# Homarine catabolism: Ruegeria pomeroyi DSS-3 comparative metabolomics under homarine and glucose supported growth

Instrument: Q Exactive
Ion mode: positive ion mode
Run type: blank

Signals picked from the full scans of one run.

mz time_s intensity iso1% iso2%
97.0653 101 9.3e4 - -
564.3591 101 7.7e4 - -
105.0450 101 6.8e4 - -
107.0859 101 6.3e4 - -
375.1647 101 6.2e4 - -
458.2953 101 5.9e4 - -
289.2485 102 1.9e5 - -
282.1911 102 1.5e5 - -
520.3332 102 1.3e5 - -
302.2439 102 1.3e5 - -
280.1392 102 1.3e5 - -
282.1548 102 1.2e5 - -
191.1279 102 1.1e5 - -
91.0508 102 1.1e5 - -
315.0841 102 8.6e4 - -
252.1887 102 8.4e4 - -
208.1543 102 7.7e4 - -
169.1224 102 7.0e4 - -
208.1698 102 6.6e4 - -
210.1339 102 6.1e4 - -
168.1384 102 6.0e4 - -
164.1071 102 5.8e4 - -
125.0963 102 5.6e4 - -
237.1697 103 1.6e5 - -
182.1541 103 1.3e5 - -
229.1991 103 1.1e5 - -
270.3155 103 9.3e4 - -
162.1045 103 8.5e4 - -
326.1809 103 7.5e4 - -
252.1443 103 7.5e4 - -
148.1121 103 7.1e4 - -
212.1434 103 6.6e4 - -
196.1697 104 1.5e5 - -
266.1730 104 1.4e5 - -
328.1969 104 1.4e5 - -
183.1017 104 1.2e5 - -
123.1171 104 1.1e5 - -
372.2228 104 9.6e4 - -
357.1156 104 5.5e4 - -
180.1019 104 5.3e4 - -
179.1067 104 5.1e4 - -
187.1524 104 4.0e4 - -
268.1755 105 1.7e5 - -
358.2439 105 1.3e5 - -
188.1646 105 8.9e4 - -
317.1232 105 7.2e4 - -
162.1278 105 5.0e4 - -
415.2113 105 3.9e4 - -
247.1179 105 3.7e4 - -
114.0665 106 1.9e5 - -
138.0662 106 1.8e5 - -
99.0558 106 1.8e5 - -
75.0560 106 1.5e5 - -
111.0557 106 1.3e5 - -
177.1127 106 1.1e5 - -
354.1761 106 9.6e4 - -
88.0511 106 9.2e4 - -
154.1227 106 8.3e4 - -
238.1288 106 7.5e4 - -
311.2064 106 5.3e4 - -
138.1278 106 5.0e4 - -
284.2067 107 1.7e5 - -
196.1181 107 1.1e5 - -
172.1332 107 9.7e4 - -
203.0621 107 7.1e4 - -
282.1370 107 6.8e4 - -
218.1388 107 6.7e4 - -
172.1526 107 5.9e4 - -
356.1555 107 4.5e4 - -
762.4115 107 4.2e4 - -
126.1280 107 3.9e4 - -
604.2452 108 1.1e5 - -
150.0914 108 6.4e4 - -
283.2016 108 3.4e4 - -
192.1749 108 3.2e4 - -
614.4468 108 3.1e4 - -
326.0662 109 1.6e5 - -
136.0758 109 7.1e4 - -
158.0965 109 5.9e4 - -
117.0913 109 5.8e4 - -
200.1282 109 4.5e4 - -
210.1700 110 1.9e5 - -
314.2174 110 1.8e5 - -
140.1070 110 1.5e5 - -
135.1017 110 9.2e4 - -
117.0549 110 7.3e4 - -
297.1912 110 5.8e4 - -
240.1806 110 5.5e4 - -
394.1708 110 4.9e4 - -
202.1803 110 4.4e4 - -
299.1632 110 4.3e4 - -
124.1123 111 1.0e5 - -
221.1698 111 7.1e4 - -
130.1228 111 5.6e4 - -
217.2357 111 4.4e4 - -
165.1125 112 1.2e5 - -
182.1389 112 6.7e4 - -
275.2331 112 6.1e4 - -
310.1497 112 5.5e4 - -
134.0966 112 4.1e4 - -
252.1574 112 3.9e4 - -
158.1176 112 1.7e5 - -
108.0812 112 1.6e5 - -
327.2017 112 7.0e4 - -
252.1166 112 6.2e4 - -
144.1020 112 3.2e4 - -
130.0612 112 2.8e4 - -
84.0814 113 1.0e5 - -
134.0903 113 5.1e4 - -
103.0870 113 4.7e4 - -
162.0914 113 4.4e4 - -
88.0221 113 3.5e4 - -
137.0962 113 3.2e4 - -
430.2282 113 3.0e4 - -
298.1566 113 3.0e4 - -
283.1752 114 1.8e5 - -
160.1333 114 1.8e5 - -
141.1134 114 1.6e5 - -
144.0808 114 8.0e4 - -
152.1070 114 6.4e4 - -
126.0915 114 4.2e4 - -
125.0600 114 3.3e4 - -
144.9275 114 3.0e4 - -
257.1016 114 2.9e4 - -
101.0350 114 2.3e4 - -
205.1073 115 4.6e4 - -
229.1548 115 4.1e4 - -
201.1122 115 3.7e4 - -
259.1475 115 3.2e4 - -
310.0892 115 3.0e4 - -
148.1059 115 2.9e4 - -
371.3266 115 2.7e4 - -
181.1226 115 2.6e4 - -
273.0945 116 9.6e4 - -
196.1543 116 6.9e4 - -
197.1224 116 4.7e4 - -
168.1020 116 4.5e4 - -
244.2273 116 3.9e4 - -
315.1051 116 3.5e4 - -
316.2226 116 3.3e4 - -
148.0757 116 2.9e4 - -
596.3264 116 2.8e4 - -
120.0810 116 2.5e4 - -
179.1279 117 1.4e5 - -
226.1650 117 1.1e5 - -
329.1208 117 8.3e4 - -
130.0653 117 5.4e4 - -
352.1966 117 4.2e4 - -
275.1123 117 3.5e4 - -
258.1702 117 2.7e4 - -
484.3482 117 2.6e4 - -
100.0510 117 2.4e4 - -
163.1230 117 2.4e4 - -
233.1020 118 1.2e5 - -
289.1281 118 1.1e5 - -
324.1655 118 8.1e4 - -
380.1551 118 6.9e4 - -
255.2067 118 6.2e4 - -
236.1129 118 6.2e4 - -
193.1275 118 4.1e4 - -
195.0813 118 3.6e4 - -
150.0855 118 3.2e4 - -
85.0654 118 2.5e4 - -
246.2429 118 2.4e4 - -
178.1075 118 2.3e4 - -
186.1765 118 2.1e4 - -
143.1067 119 1.0e5 - -
185.1174 119 6.3e4 - -
268.1392 119 5.7e4 - -
208.1182 119 3.2e4 - -
104.0373 119 2.9e4 - -
277.0950 119 2.5e4 - -
248.1857 119 2.4e4 - -
149.0962 119 2.4e4 - -
151.0915 120 1.6e5 - -
248.2220 120 1.4e5 - -
192.1595 120 1.2e5 - -
182.1904 120 1.1e5 - -
356.1916 120 7.8e4 - -
178.0994 120 4.7e4 - -
125.0963 120 4.4e4 - -
225.1100 120 4.1e4 - -
194.0806 120 2.6e4 - -
88.1127 120 2.6e4 - -
242.2479 120 2.4e4 - -
303.1589 120 2.2e4 - -
180.0965 120 1.7e4 - -
326.2173 121 8.7e4 - -
174.1489 121 7.0e4 - -
288.2896 121 3.5e4 - -
343.1526 121 2.9e4 - -
344.1918 121 2.7e4 - -
134.0635 122 1.1e5 - -
166.0862 122 3.2e4 - -
400.2443 122 2.9e4 - -
192.1748 122 2.8e4 - -
453.3438 122 2.3e4 - -
185.1286 122 2.3e4 - -
570.2761 122 2.2e4 - -
343.2955 123 7.9e4 - -
